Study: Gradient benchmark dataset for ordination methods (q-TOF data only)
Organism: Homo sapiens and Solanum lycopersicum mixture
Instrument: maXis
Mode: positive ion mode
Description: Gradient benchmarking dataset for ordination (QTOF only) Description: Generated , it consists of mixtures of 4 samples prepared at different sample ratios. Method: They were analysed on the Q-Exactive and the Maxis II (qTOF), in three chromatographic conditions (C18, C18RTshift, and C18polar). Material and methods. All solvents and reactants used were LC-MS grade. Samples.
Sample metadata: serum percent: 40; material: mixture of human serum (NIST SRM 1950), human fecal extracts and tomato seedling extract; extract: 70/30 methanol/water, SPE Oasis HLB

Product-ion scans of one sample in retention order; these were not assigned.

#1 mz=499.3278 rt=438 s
+ (<5%): 91.0548 118.0752 127.0393 135.1125 144.0812 145.1007 163.0116 177.1673 181.0295 184.0084 184.9883 186.0717 194.0985 200.8887 209.1618 263.2413 264.2383 264.2825 313.2677 314.2759 337.2387 338.2664 339.2860 415.3158 469.3642 470.3748 478.3271 496.3362 497.3440. ++ (5-20%): 95.0873 104.1086 125.0008 185.0764 337.2738 459.2486. +++ (>20%): 184.0734.

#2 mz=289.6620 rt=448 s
++ (5-20%): 86.0993 95.0844 102.0924 105.0712 107.0866 109.1022 133.1041 163.0212 168.0759 178.9828 181.0237 198.9686 212.9456 216.9664 223.9975 232.9428 233.9262 236.9482 240.9537 241.0992 256.9969 274.0121 274.9796. +++ (>20%): 104.1086 119.0841 125.0007 184.0729 188.9228 196.9302 214.9413 231.9311 237.9939 240.1021 252.9580 256.0030 272.9846.

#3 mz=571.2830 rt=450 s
++ (5-20%): 135.0449 185.0763 193.0617 202.0618 223.0748 229.0504 272.1288 279.0631 289.0827 305.0843 311.1463 319.1003 327.2899 337.1595 339.1421 374.1121 402.1002 459.1995 488.1982. +++ (>20%): 112.0757 166.0873 184.0729 192.1012 201.0541 225.0529 251.0712 255.0630 310.1438 336.1574 338.1381 345.1082 373.1079 401.1046 458.1949 486.1940 487.1887.

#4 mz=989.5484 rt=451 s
+ (<5%): 104.1074 157.1475 184.0744 205.8979 213.1118 271.1289 339.2860 341.6932 416.2776 419.2005 421.2766 480.3416 481.3529 486.2670 502.3382 519.2000 523.3585 525.9096 533.2711 537.2061 539.3239 544.3461 545.3338 566.2608 575.3211 594.1993 611.4250 675.3428 771.3484. ++ (5-20%): 308.1244 420.2848 522.3564 595.2690. +++ (>20%): 419.2781 593.2614 594.2650.

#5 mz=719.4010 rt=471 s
+ (<5%): 119.0870 121.1063 147.1151 149.1323 161.1356 171.1134 227.1244 234.1989 241.1964 249.0871 281.1693 321.2331 327.1094 338.1987 341.1558 349.2490 373.2077 402.1655 405.1463 405.2884 407.2614 442.1813 467.1965 492.2564 492.3038 520.2942 539.3712 554.4116. ++ (5-20%): 249.1125 369.1922 371.1888 491.2669 519.2898. +++ (>20%): 441.1733 717.3854 719.3986.

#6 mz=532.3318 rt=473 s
+ (<5%): 114.0929 142.0825 145.1018 148.0454 219.2056 230.1610 264.0808 326.2561 327.2410 356.2450 373.2055 417.2704 471.2923 477.2193. ++ (5-20%): 93.0712 107.0876 121.1024 128.1088 138.0546 146.0617 147.1209 150.0551 166.0491 175.1454 192.0706 216.1390 228.0667 243.1234 246.0735 260.1280 355.2437 433.2637. +++ (>20%): 242.1179 354.2395 372.2535 373.2554.

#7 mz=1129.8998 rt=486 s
+ (<5%): 135.1171 149.1326 151.1487 163.1487 169.1228 177.1643 181.1230 191.1800 195.1377 205.1955 209.1539 217.1943 223.1712 231.2109 235.1682 237.1854 245.2265 249.1844 263.2008 277.2174 323.2745 324.2751 342.2869 361.3015 699.5715 735.5929 753.6036. ++ (5-20%): 341.2843. +++ (>20%): 359.2943 360.2979.

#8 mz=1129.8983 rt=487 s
+ (<5%): 135.1172 149.1328 151.1485 163.1482 169.1227 177.1641 181.1228 191.1799 195.1382 205.1585 205.1954 209.1541 217.1956 223.1698 231.2108 235.1697 237.1854 245.2268 249.1856 263.2009 277.2172 324.2765 342.2870 361.3017 699.5709 735.5906 753.6034. ++ (5-20%): 323.2739 341.2841. +++ (>20%): 359.2945 360.2978.

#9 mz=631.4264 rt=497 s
+ (<5%): 123.1240 151.0380 153.0478 173.1292 187.1111 212.9567 235.1002 239.1087 245.0987 253.1100 257.1029 259.1265 270.1057 270.9644 279.2315 289.2092 334.2736 335.1170 335.2523 336.2000 337.2231 338.1676 351.1465 355.2009 372.2202 376.2271 568.2955 631.4185. ++ (5-20%): 269.1047 271.1201 319.2232 354.2010 371.2115 629.2894. +++ (>20%): 335.1929 353.1999.

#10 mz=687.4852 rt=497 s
+ (<5%): 109.0648 131.0867 184.0757 190.9989 217.0881 229.1351 258.0741 271.0580 271.2174 276.0601 294.0691 297.1350 321.2357 323.1609 331.2258 336.2690 337.0807 351.1571 353.1725 353.2099 355.1710 391.1498 427.2241 442.3062 477.2515 500.4769 544.2153 573.5126 641.4224 653.4131 685.4487. ++ (5-20%): 320.2272 393.2533. +++ (>20%): 319.2231 391.2460 392.2478.

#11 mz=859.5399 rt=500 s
+ (<5%): 195.0171 231.0612 248.2017 263.1175 275.0003 319.2215 324.9060 327.0433 353.1606 355.1414 361.2730 379.2950 393.0840 411.1925 418.1517 429.3177 471.2556 477.3254 486.2538 487.3000 488.7272 513.2623 533.3185 546.9144 565.1675 591.3126 620.9907. +++ (>20%): 859.5392.

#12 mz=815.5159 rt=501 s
+ (<5%): 105.0719 144.0911 173.0863 184.0762 215.1347 221.9328 229.0714 233.1853 251.1344 273.1153 289.2158 297.1053 319.2233 331.2474 331.2706 335.2569 365.1903 381.1940 385.2015 397.2756 399.1985 414.3070 419.2712 423.1370 443.1448 481.2605 481.3617 505.3087 509.2728 512.1649 551.2234 552.5297 553.5417 607.1807 673.3151. +++ (>20%): 815.5121.

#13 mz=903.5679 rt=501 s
+ (<5%): 139.1172 155.0652 175.0865 194.0131 204.1499 213.0465 241.1247 247.1989 276.1656 291.2486 313.1010 337.2276 355.1790 365.1965 381.2979 383.1624 409.1208 427.2325 433.3294 435.2200 447.2593 471.3510 494.2812 526.2919 533.2840 550.7052 563.2859 603.3217 606.3276 629.3829 648.5886 656.3245 701.2618 837.3160 863.5303. +++ (>20%): 903.5624.

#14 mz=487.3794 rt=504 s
+ (<5%): 105.0723 121.0699 123.0440 137.1022 152.0354 165.1633 190.0556 191.0999 195.1318 211.1486 217.1876 239.1340 242.1936 245.0443 251.0755 257.1726 278.1145 313.2546 313.3211 314.2740 343.2766 343.3172 370.2272 374.1164 398.1151 413.2364 431.2530 447.2206 460.1954 464.2235 485.3676. ++ (5-20%): 164.0352 232.0622 449.2536. +++ (>20%): 250.0704 487.3766.

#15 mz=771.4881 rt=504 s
+ (<5%): 167.0763 275.2029 339.2750 353.1773 357.2824 358.2846 391.2485 393.2659 399.2822 400.2891 431.2343 449.2133 449.2637 520.3843 623.3972 625.1834. +++ (>20%): 397.2716 398.2744 771.4854.

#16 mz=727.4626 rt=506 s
+ (<5%): 89.0478 107.0853 121.0993 135.1147 171.1042 177.1628 184.0692 185.0766 193.1170 227.1824 234.0477 239.0350 239.0994 257.0842 257.1470 273.0566 285.1754 286.1903 297.0983 329.1335 335.2367 353.2518 355.2267 357.2897 369.1943 387.1086 413.2432 431.2319 449.2682 467.3410 467.3793 520.1796 545.3630 570.8465 725.4073. +++ (>20%): 727.4594.

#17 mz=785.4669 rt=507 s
+ (<5%): 129.0479 135.0824 171.1174 235.1215 247.2058 283.1893 285.1156 311.1592 323.1609 350.1671 355.1959 371.1992 399.1763 401.2262 413.2227 447.2421 450.2686 455.2839 458.3258 474.2897 487.2129 487.3494 503.1060 575.1119 622.0206 663.3665 664.3709 727.4550 728.4724 729.4551 751.5114 783.4640. ++ (5-20%): 184.0726 431.2455 449.2585. +++ (>20%): 785.4670.

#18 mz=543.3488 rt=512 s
+ (<5%): 105.1097 163.0140 176.9933 180.9579 193.1238 203.0489 211.1346 228.9825 240.1053 254.9958 296.9455 308.9382 322.9613 334.9607 341.2386 342.3074 359.2444 443.2513 447.2947 478.2408 506.2814 507.3538 508.3694 513.8074 541.3290. ++ (5-20%): 86.0977 184.0729 198.9688 216.9767 477.2346 488.2849 506.3609. +++ (>20%): 104.1077 146.9821 341.3040 487.2797.

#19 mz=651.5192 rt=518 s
+ (<5%): 324.2595 336.1803 337.1786 353.2570 355.1929. ++ (5-20%): 323.2557. +++ (>20%): 351.2504 352.2539.

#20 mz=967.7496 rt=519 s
+ (<5%): 321.2117 340.2219 345.2389 359.2350 376.2459 380.2474 607.4645 640.4089 641.4996 663.5056 667.2862 670.4848. ++ (5-20%): 339.2209 358.2353 375.2435 640.4896 669.4869. +++ (>20%): 357.2308 639.4863 667.4819 668.4837.

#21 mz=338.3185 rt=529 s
+ (<5%): 109.0636 109.1034 136.9998 141.0172 152.9997 156.8950 157.0508 177.0188 179.0395 185.0279 189.0509 197.8839 201.0724 203.0279 207.0929 211.1219 215.9856 239.0577 254.2874 255.1318 258.0498 260.1225 263.0784 266.7885 273.1697 281.9648 288.1897 305.2015 308.8788 309.2157 331.2238 336.2986. ++ (5-20%): 310.3230. +++ (>20%): 268.3006 269.3022 338.3175.

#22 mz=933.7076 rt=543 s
+ (<5%): 338.2095 374.2315 638.4632. ++ (5-20%): 337.2060 356.2209 373.2278 637.4631. +++ (>20%): 355.2163 635.4566 636.4598.

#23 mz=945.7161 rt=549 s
+ (<5%): 321.2752 483.3450 485.2585. ++ (5-20%): 486.3611. +++ (>20%): 484.3537 485.3588.

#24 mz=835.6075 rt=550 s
+ (<5%): 155.0793 165.0929 170.0675 205.0097 217.1951 245.0911 257.1142 277.1842 319.2148 321.2795 337.2053 355.1656 373.3284 374.1039 483.3469 484.1790 486.2936 488.3811 489.2531 519.2890 520.2584 522.3549 535.3016 833.5121. ++ (5-20%): 374.2404 487.3650. +++ (>20%): 373.2361 484.3515 485.3615 486.3681.

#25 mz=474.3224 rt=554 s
+ (<5%): 104.0499 132.0459 133.0428 135.0327 135.0651 140.0705 153.0402 161.0417 162.0562 165.0973 166.0817 194.0493 194.0885 195.9214 223.0940 243.0278 260.1543 285.0380 296.1506 301.0917 337.2105 472.3536. ++ (5-20%): 134.0605 160.0394 179.0546 197.0647. +++ (>20%): 178.0503 196.0605.

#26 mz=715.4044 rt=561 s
+ (<5%): 107.0886 115.0429 133.1038 153.0925 161.0089 215.0562 225.1480 227.1390 231.0590 281.1128 293.1533 305.2026 307.2274 335.2596 340.2277 347.1672 356.2232 375.1771 377.2618 391.0781 398.0789 413.1182 465.1312 466.2117 467.2172 493.2115 493.2672 553.3626 695.3891 695.4460 704.3099. ++ (5-20%): 247.1320 465.2103 492.2727. +++ (>20%): 491.2662 715.4060.

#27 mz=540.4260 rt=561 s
+ (<5%): 131.9582 135.1145 145.1002 163.0058 164.0784 165.1004 184.9890 185.0907 205.1525 207.0166 213.0797 226.1354 235.1257 268.0744 275.1266 283.1133 284.1833 284.2690 300.2909 301.2956 313.2890 319.2071 329.1630 335.1934 466.9863 479.2240 538.3856. ++ (5-20%): 102.0949 123.1183 184.0760 342.3263 366.3324 540.4260. +++ (>20%): 283.2658 340.3228 341.3268.

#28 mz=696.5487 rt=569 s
+ (<5%): 207.1339 359.7729 360.2648 378.2413. ++ (5-20%): 189.1235 359.2698 362.2772 377.2402. +++ (>20%): 198.1289 358.2658 358.7678 361.2736.

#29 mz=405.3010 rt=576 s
+ (<5%): 109.1031 117.9596 135.0831 147.1125 153.0811 160.0949 163.0756 165.0938 173.0985 174.0916 176.0838 176.1078 178.9719 185.0813 188.1084 189.1629 192.1097 200.0435 202.1245 206.1299 213.1157 228.1434 230.1182 339.2138 355.1815 373.1560 373.1884 386.2859 403.2446. ++ (5-20%): 123.0819 150.0680 152.0810 177.0917 191.1076 205.1233. +++ (>20%): 151.0760.

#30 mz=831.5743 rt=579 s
++ (5-20%): 166.0520 184.0769 277.2134 278.2227 314.2784 316.0822 351.1436 357.2326 364.2493 375.2414 377.2696 379.1415 393.2477 421.1858 461.2649 464.2442 477.3051 485.3543 571.1887 588.0040 609.2507 715.0883 813.5230 829.4830 831.5763. +++ (>20%): 426.2773 427.2842 428.2839 829.5624.

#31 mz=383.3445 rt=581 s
+ (<5%): 95.0499 115.9707 154.9858 155.0698 159.0009 167.0242 174.0524 174.9937 179.0311 181.0506 192.0038 195.0672 215.9958 217.0308 222.1404 224.0544 246.9194 259.0271 349.2784 366.3371. ++ (5-20%): 135.0841 140.9808 142.9814 159.1180 170.9966 172.0299 173.1067 174.1150 181.0305 185.0090 215.0176 241.0490 331.1526 333.1465 381.3284. +++ (>20%): 383.3435.

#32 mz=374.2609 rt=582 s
+ (<5%): 91.0574 93.0700 95.0832 98.9765 107.0812 109.0640 109.1000 110.1035 119.0823 123.1182 133.1038 134.9929 135.1238 137.1344 147.1156 149.1300 153.0006 161.1308 171.1129 175.1431 193.1570 223.0544 245.2249 263.2399 264.2475 321.1938 337.2643. ++ (5-20%): 121.1014 131.0024 149.0126 167.0246 320.2009 338.2093 355.2138. +++ (>20%): 319.1937 337.2075.

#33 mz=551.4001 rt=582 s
+ (<5%): 119.0882 123.1163 135.1179 149.1318 161.1329 163.1517 175.1436 206.1278 243.1404 264.2442 320.2026 321.2076 339.2227 341.2000 360.2121 369.3419 374.7615 375.2588 535.3227. ++ (5-20%): 95.0872 109.1036 131.0018 167.0231 197.1207 223.0473 245.2281 263.2392 335.1688 337.2787 338.2112 355.2226 374.2601 393.2329. +++ (>20%): 149.0129 319.1963 337.2059.

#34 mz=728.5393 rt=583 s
+ (<5%): 131.0015 149.0137 167.0220 206.1253 243.1412 263.2383 319.1933 320.1999 335.1730 337.2720 338.2065 355.2130 376.2521 393.2336. ++ (5-20%): 197.1198 337.2081 374.7625 375.2562 378.2713. +++ (>20%): 374.2599 377.2672.

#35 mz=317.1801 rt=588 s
+ (<5%): 91.0557 105.0715 123.0413 123.1167 128.9423 133.1021 138.1286 151.1574 153.0310 211.0671 221.0744 227.0961 240.1366 240.2907 246.0892 246.1525 257.1145 281.1174. ++ (5-20%): 95.0831 98.9760 110.9742 119.0822 128.9849 145.1034 146.9970 161.0229 165.0094 179.0174 189.0438 203.0616 209.0904 213.0815 245.1071 261.1163 285.1519. +++ (>20%): 317.1797.

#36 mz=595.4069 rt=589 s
+ (<5%): 110.1063 142.0808 155.0742 211.8737 227.1208 239.9268 245.1182 267.1327 269.0769 279.1971 281.1004 284.1478 297.2150 300.1088 309.1987 315.2163 316.9737 318.0990 319.1810 335.1101 339.1734 349.2005 353.1942 355.2592 358.2088 451.2615 511.3709 592.3786 593.4017. ++ (5-20%): 336.1955 337.1967. +++ (>20%): 317.1805 318.1830 335.1915.

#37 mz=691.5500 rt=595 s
+ (<5%): 185.0419 223.0938 263.1794 319.2151 347.2180 411.1949 414.2996 540.0061 594.4764. ++ (5-20%): 125.0184 137.0962 176.0104 181.1223 183.1178 184.0739 195.0947 205.0188 207.0115 213.0185 221.1538 221.9166 276.9656 335.0789 335.1465 335.2674 337.1050 339.1404 339.2176 339.2956 341.0537 341.1563 379.2638 483.1144 503.1150. +++ (>20%): 375.2531 376.2580.

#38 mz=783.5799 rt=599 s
+ (<5%): 107.0866 343.2654 355.2582 399.2631 402.2828 431.2386. ++ (5-20%): 184.0737 401.2676 405.2881. +++ (>20%): 403.2823 404.2879.

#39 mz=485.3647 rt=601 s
+ (<5%): 95.0868 114.0923 131.0877 153.0623 165.0965 180.9595 192.0015 193.0888 212.0158 223.0616 225.0373 227.0415 241.1680 245.1197 249.1534 262.2262 284.0450 292.0221 301.0670 302.0589 303.0548 303.1136 306.1039 309.9783 318.3274 348.0729 356.3324 408.2742 417.1686 427.3120 439.1416 468.4231 482.3640 483.3325. ++ (5-20%): 321.2754. +++ (>20%): 485.3587.

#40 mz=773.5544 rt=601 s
+ (<5%): 95.0869 135.1136 136.0680 143.1100 285.1323 289.0384 300.0829 334.2400 391.0037 393.0386 453.2896 466.1405 486.3565 490.4889 507.1557 572.2165 574.7924. ++ (5-20%): 119.0809 208.1724 333.2442 343.2688 393.1806 395.2726 401.2674 402.2722 405.2899. +++ (>20%): 393.2616 394.2651 403.2852 404.2858.
